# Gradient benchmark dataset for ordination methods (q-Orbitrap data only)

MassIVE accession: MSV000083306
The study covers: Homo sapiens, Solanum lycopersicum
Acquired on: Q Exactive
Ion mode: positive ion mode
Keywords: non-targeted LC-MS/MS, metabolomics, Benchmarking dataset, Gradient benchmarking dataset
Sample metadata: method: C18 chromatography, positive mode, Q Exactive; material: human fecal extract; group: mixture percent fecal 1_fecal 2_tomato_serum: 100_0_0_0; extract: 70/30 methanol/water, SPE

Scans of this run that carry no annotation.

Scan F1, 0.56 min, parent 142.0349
72.937 60
86.993 27
90.948 40
100.024 70
105.003 76
113.964 100
118.035 34
123.014 23
128.019 83
131.974 75

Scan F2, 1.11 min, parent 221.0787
90.977 11
125.099 4
174.985 12
202.988 4
221.078 100

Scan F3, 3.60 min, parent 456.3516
86.096 50
93.070 51
95.085 100
107.086 76
109.101 51
119.086 57
121.101 52
147.116 57
213.165 46
396.280 85

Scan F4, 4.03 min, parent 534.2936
128.106 11
148.887 5
474.273 100

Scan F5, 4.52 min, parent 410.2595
72.081 8
81.070 7
93.070 7
95.086 10
107.085 7
121.101 6
136.076 10
175.111 7
203.180 9
410.259 100

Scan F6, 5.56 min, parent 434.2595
81.070 7
84.081 5
95.085 7
109.101 8
137.059 9
147.117 4
318.112 4
331.223 5
332.227 10
434.259 100

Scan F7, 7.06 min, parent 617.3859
86.096 17
104.107 8
210.945 8
253.019 8
265.963 8
277.089 18
325.036 15
361.734 7
525.337 11
617.384 100

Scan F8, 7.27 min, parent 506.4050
73.029 5
86.096 4
104.107 100
132.102 14
506.404 65

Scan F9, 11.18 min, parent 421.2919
79.054 6
81.070 18
83.086 7
95.086 14
109.101 11
136.039 9
137.042 7
155.010 10
403.360 6
421.292 100

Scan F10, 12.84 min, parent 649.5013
95.086 10
131.000 8
174.990 9
189.006 18
258.272 7
273.063 9
349.236 20
351.143 8
369.159 12
649.502 100

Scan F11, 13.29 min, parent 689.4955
75.977 4
269.136 72
409.257 47
433.255 5
689.495 100

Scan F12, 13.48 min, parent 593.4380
81.070 7
95.085 7
104.107 10
121.101 5
142.939 7
309.329 6
310.311 15
350.237 5
491.406 7
593.437 100

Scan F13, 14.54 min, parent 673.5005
355.388 3
373.235 20
401.268 16
673.501 100

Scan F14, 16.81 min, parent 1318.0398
99.009 5
125.021 7
139.870 5
375.250 17
377.263 6
401.266 38
657.507 100
683.523 96
731.234 7

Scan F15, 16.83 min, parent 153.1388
70.942 7
88.004 8
89.002 40
98.007 21
100.014 8
101.011 6
111.968 7
112.018 6
117.960 7
153.139 100

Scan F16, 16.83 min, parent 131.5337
73.029 3
78.999 4
87.004 3
88.004 100
97.010 18
115.964 25
116.972 6

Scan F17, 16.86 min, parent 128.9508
70.942 2
76.002 2
77.001 12
85.007 58
86.006 100
94.012 6
95.012 9
111.968 33
118.967 3
122.019 2
